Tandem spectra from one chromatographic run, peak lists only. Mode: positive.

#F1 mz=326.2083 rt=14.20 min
strong (>30%): 326.209
weak (<5%): 83.049 117.090 90.977 225.051 59.049 105.885 73.946

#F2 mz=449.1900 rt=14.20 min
strong (>30%): 62.982
medium (5-30%): 431.180 409.199 365.135 369.299 394.727
weak (<5%): 107.931

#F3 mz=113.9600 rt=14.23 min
strong (>30%): 71.029
medium (5-30%): 90.001 91.001 72.937 99.006 80.035 90.948 100.006 71.930 62.024 100.025
weak (<5%): 55.935 73.076 59.061 72.081 96.081 79.054 92.000 69.070 85.076 60.045 73.065

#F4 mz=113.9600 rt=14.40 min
strong (>30%): 71.029
medium (5-30%): 91.001 90.001 80.035 72.937 99.006 90.948 100.006 71.930
weak (<5%): 100.025 92.000 73.076 79.054 59.061 96.081 82.014 62.024 108.959 97.065 67.030 81.996 55.935 113.964 69.070 60.045 72.081 72.045 91.926

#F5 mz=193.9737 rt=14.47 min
strong (>30%): 135.044 58.066
medium (5-30%): 107.049
weak (<5%): 58.961 148.977 130.966

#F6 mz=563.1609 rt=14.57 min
strong (>30%): 476.127
medium (5-30%): 477.133 481.134 267.952 286.167 211.994 167.845

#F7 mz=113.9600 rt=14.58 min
strong (>30%): 71.029
medium (5-30%): 91.001 90.001 72.937 99.006 80.035 100.006 90.948 71.930
weak (<5%): 55.935 62.024 96.081 79.055 100.025 72.081 92.000 108.958 59.061 113.964 69.070 91.058 73.076 67.030

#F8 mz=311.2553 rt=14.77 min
strong (>30%): 311.254
medium (5-30%): 229.085 107.967 162.049 288.927 171.182 65.028

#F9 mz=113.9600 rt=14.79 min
strong (>30%): 71.029
medium (5-30%): 90.001 91.001 80.035 99.006 72.937 100.006 90.948
weak (<5%): 71.930 62.024 59.061 96.081 100.024 73.076 55.935 79.055 72.081 92.000 69.070 56.050 91.928 67.030 71.940 81.045 95.934

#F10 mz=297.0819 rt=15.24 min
strong (>30%): 232.928 283.030 250.938
medium (5-30%): 84.960 91.926 214.918 281.052 183.808 93.896 146.106

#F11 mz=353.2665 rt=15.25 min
strong (>30%): 353.267
medium (5-30%): 230.140 80.948
weak (<5%): 111.136 90.977 144.984 108.009 53.936

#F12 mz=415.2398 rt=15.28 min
strong (>30%): 119.086 313.204 331.216
medium (5-30%): 295.193 369.232 415.240 314.208
weak (<5%): 80.948 135.080 120.089 131.001 90.977 91.927 332.219 263.909 149.012 163.199 166.173 238.251 172.853 249.033 56.966 55.063

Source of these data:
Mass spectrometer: Q-Exactive plus
Preparation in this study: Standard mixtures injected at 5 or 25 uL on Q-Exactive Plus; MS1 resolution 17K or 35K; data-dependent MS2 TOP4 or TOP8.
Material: NIH standard mixture
Method: MS1 resolution 17K, TOP4
Run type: standard
Dose: concentration level 2
Study: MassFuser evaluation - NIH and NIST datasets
